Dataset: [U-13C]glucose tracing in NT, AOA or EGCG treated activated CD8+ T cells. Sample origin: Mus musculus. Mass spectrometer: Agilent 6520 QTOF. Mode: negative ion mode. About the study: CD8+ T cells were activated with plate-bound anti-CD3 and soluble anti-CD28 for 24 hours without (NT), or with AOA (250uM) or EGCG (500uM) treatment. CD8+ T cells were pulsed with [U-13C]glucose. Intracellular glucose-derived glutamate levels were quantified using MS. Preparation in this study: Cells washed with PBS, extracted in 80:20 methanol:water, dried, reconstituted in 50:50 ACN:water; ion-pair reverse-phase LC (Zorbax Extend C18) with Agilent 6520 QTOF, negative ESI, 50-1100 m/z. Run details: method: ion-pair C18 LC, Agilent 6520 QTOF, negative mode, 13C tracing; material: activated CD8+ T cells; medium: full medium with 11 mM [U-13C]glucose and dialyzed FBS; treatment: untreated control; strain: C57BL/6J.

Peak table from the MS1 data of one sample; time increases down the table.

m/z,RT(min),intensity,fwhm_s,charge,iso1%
409.006,2.65,1.2e3,1,-,-
471.012,2.65,1.1e3,7,-,-
262.999,2.65,1.6e3,25,-,-
337.011,2.65,1.5e3,2,-,-
433.014,2.65,1.2e3,7,-,-
417.007,2.65,1.5e3,11,-,-
369.007,2.65,1.4e3,4,-,-
381.002,2.65,1.4e3,16,-,-
415.011,2.65,1.2e3,5,-,-
305.004,2.66,1.6e3,3,-,-
252.999,2.66,1.6e3,2,-,-
220.999,2.66,1.2e3,3,-,-
274.997,2.66,1.2e3,2,-,-
280.998,2.66,1.9e3,3,-,-
326.998,2.66,1.6e3,4,-,-
393.006,2.66,1.4e3,3,-,-
118.993,2.66,1.4e3,6,-,-
287.005,2.66,1.3e3,3,-,-
344.998,2.67,1.4e3,10,-,-
274.996,2.67,1.3e3,11,-,-
451.010,2.67,1.3e3,4,-,-
310.999,2.67,1.2e3,5,-,-
453.008,2.67,1.2e3,9,-,-
191.008,2.67,1.2e3,3,-,-
411.003,2.67,1.4e3,10,-,-
407.001,2.67,1.3e3,2,-,-
324.999,2.67,1.7e3,3,-,-
377.009,2.67,1.2e3,2,-,-
103.003,2.68,2.2e3,15,-,-
358.999,2.68,2.1e3,16,-,-
323.005,2.68,2.0e3,9,-,-
421.009,2.68,1.3e3,17,-,-
331.000,2.68,1.3e3,1,-,-
395.005,2.68,1.2e3,3,-,-
455.004,2.68,1.4e3,4,-,-
231.000,2.68,1.3e3,3,-,-
212.993,2.68,1.2e3,2,-,-
355.017,2.69,2.0e3,2,-,-
280.998,2.69,2.0e3,7,-,-
236.996,2.69,1.2e3,4,-,-
307.001,2.70,2.0e3,18,-,-
397.005,2.70,1.4e3,6,-,-
333.008,2.70,1.2e3,2,-,-
191.008,2.70,1.2e3,3,-,-
415.016,2.70,1.2e3,2,-,-
285.003,2.70,1.2e3,5,-,-
339.003,2.71,2.0e3,30,-,-
228.996,2.71,1.4e3,10,-,-
256.996,2.71,1.5e3,1,-,-
294.995,2.71,1.4e3,3,-,-
377.004,2.71,1.2e3,4,-,-
385.002,2.71,1.2e3,2,-,-
162.990,2.72,1.9e3,9,-,-
260.997,2.72,1.3e3,7,-,-
437.009,2.72,1.5e3,8,-,-
313.002,2.72,1.5e3,20,-,-
234.995,2.72,1.3e3,5,-,-
246.999,2.73,1.6e3,8,-,-
249.977,2.73,1.2e3,6,-,-
283.005,2.73,1.2e3,2,-,-
351.003,2.74,1.8e3,25,-,-
317.004,2.74,1.6e3,10,-,-
375.002,2.74,1.5e3,3,-,-
385.009,2.74,1.4e3,2,-,-
371.010,2.74,1.3e3,3,-,-
441.004,2.74,1.2e3,20,-,-
180.987,2.74,1.7e3,2,-,-
413.007,2.74,1.4e3,21,-,-
295.000,2.74,1.3e3,3,-,-
223.010,2.74,1.6e3,13,-,-
150.999,2.75,1.5e3,19,-,-
129.035,2.76,1.5e3,3,-,-
341.004,2.76,2.1e3,9,1,19
223.006,2.76,1.6e3,3,-,-
363.005,2.76,1.4e3,13,-,-
256.999,2.76,1.4e3,5,-,-
341.001,2.76,2.0e3,4,1,20
389.005,2.76,1.6e3,9,-,-
349.003,2.76,1.3e3,16,-,-
191.003,2.76,1.3e3,3,-,-
447.011,2.76,1.2e3,29,-,-
294.995,2.77,1.5e3,3,-,-
433.008,2.77,1.3e3,6,-,-
212.996,2.77,1.3e3,3,-,-
417.007,2.77,1.2e3,3,-,-
241.005,2.78,2.6e3,12,-,-
361.000,2.78,2.1e3,16,-,-
285.002,2.78,1.5e3,10,-,-
403.006,2.78,1.4e3,4,-,-
405.005,2.78,1.6e3,5,-,-
273.009,2.78,1.6e3,2,-,-
399.008,2.79,1.4e3,19,-,-
289.005,2.79,1.7e3,20,-,-
283.006,2.79,1.5e3,1,-,-
249.975,2.79,1.4e3,5,-,-
310.999,2.79,1.2e3,5,-,-
415.007,2.79,1.1e3,6,-,-
191.007,2.80,1.3e3,3,-,-
487.010,2.80,1.3e3,25,-,-
313.007,2.80,1.3e3,2,-,-
333.010,2.80,1.3e3,1,-,-
264.995,2.80,2.2e3,12,-,-
326.999,2.80,1.6e3,7,-,-
273.013,2.80,1.4e3,1,-,-
377.007,2.80,1.2e3,4,-,-
268.997,2.80,2.1e3,23,-,-
401.007,2.80,1.5e3,4,-,-
467.004,2.80,1.2e3,5,-,-
425.001,2.81,1.3e3,3,-,-
415.013,2.81,1.3e3,7,-,-
349.000,2.81,1.3e3,2,-,-
397.007,2.81,1.2e3,3,-,-
305.009,2.81,1.8e3,13,-,-
393.002,2.81,1.6e3,11,-,-
371.008,2.81,1.2e3,2,-,-
345.001,2.82,1.4e3,8,-,-
469.014,2.82,1.3e3,4,-,-
210.998,2.82,1.1e3,3,-,-
367.002,2.82,1.3e3,8,-,-
317.009,2.82,1.3e3,2,-,-
449.008,2.82,1.2e3,18,-,-
185.999,2.82,1.2e3,3,-,-
242.995,2.82,1.1e3,5,-,-
469.009,2.83,1.3e3,3,-,-
251.002,2.83,1.3e3,2,-,-
255.011,2.83,1.1e3,8,-,-
180.990,2.83,1.7e3,7,-,-
439.007,2.83,1.4e3,8,-,-
365.009,2.83,1.3e3,14,-,-
264.996,2.83,1.9e3,6,-,-
273.010,2.83,1.8e3,4,-,-
369.003,2.83,1.6e3,10,-,-
335.000,2.83,1.5e3,8,-,-
212.994,2.84,1.3e3,3,-,-
294.998,2.84,1.6e3,3,-,-
441.001,2.84,1.2e3,1,-,-
223.008,2.84,1.2e3,4,-,-
234.995,2.84,1.2e3,5,-,-
271.004,2.84,1.2e3,8,-,-
280.996,2.85,2.0e3,5,-,-
218.991,2.85,2.0e3,11,-,-
319.002,2.85,1.8e3,9,-,-
359.001,2.85,1.8e3,12,-,-
379.000,2.85,1.6e3,29,-,-
395.003,2.85,1.7e3,12,-,-
351.006,2.85,1.5e3,1,-,-
327.004,2.85,1.5e3,3,-,-
437.010,2.85,1.5e3,5,-,-
405.011,2.85,1.4e3,3,-,-
413.010,2.85,1.2e3,3,-,-
391.001,2.86,1.9e3,37,-,-
299.004,2.86,1.4e3,11,-,-
191.003,2.86,1.3e3,2,-,-
168.993,2.86,1.2e3,6,-,-
170.993,2.86,1.2e3,7,-,-
306.999,2.86,1.7e3,6,-,-
333.003,2.86,1.5e3,3,-,-
127.002,2.86,1.4e3,22,-,-
102.027,2.87,1.7e3,49,-,-
397.003,2.87,1.2e3,7,-,-
347.002,2.87,1.2e3,7,-,-
375.001,2.87,2.1e3,7,-,-
207.000,2.87,1.5e3,4,-,-
369.008,2.87,1.4e3,2,-,-
378.998,2.87,1.7e3,10,-,-
251.003,2.87,1.7e3,2,-,-
387.013,2.87,1.7e3,4,-,-
431.011,2.87,1.3e3,4,-,-
330.998,2.88,1.6e3,13,-,-
185.997,2.88,1.2e3,2,-,-
317.010,2.88,1.3e3,3,-,-
310.998,2.88,1.2e3,2,-,-
317.005,2.89,1.5e3,3,-,-
469.006,2.89,1.3e3,2,-,-
238.996,2.89,1.3e3,17,-,-
443.006,2.89,1.2e3,9,-,-
323.007,2.89,2.0e3,9,-,-
289.008,2.89,1.6e3,2,-,-
257.000,2.89,1.5e3,4,-,-
433.012,2.89,1.4e3,7,-,-
334.999,2.89,1.2e3,1,-,-
287.003,2.89,1.9e3,7,-,-
318.999,2.89,1.8e3,2,-,-
180.988,2.89,1.7e3,3,-,-
321.006,2.89,1.6e3,9,-,-
427.013,2.89,1.4e3,5,-,-
345.003,2.89,1.3e3,2,-,-
307.003,2.90,1.8e3,8,-,-
278.991,2.90,1.7e3,7,-,-
223.008,2.90,1.4e3,3,-,-
150.998,2.90,1.3e3,5,-,-
388.999,2.90,1.3e3,3,-,-
441.004,2.90,1.2e3,4,-,-
373.005,2.91,2.3e3,51,-,-
309.000,2.91,2.2e3,41,-,-
268.997,2.91,2.1e3,15,-,-
236.997,2.91,1.4e3,4,-,-
303.004,2.91,1.4e3,6,-,-
249.977,2.91,1.4e3,14,-,-
212.998,2.91,1.3e3,5,-,-
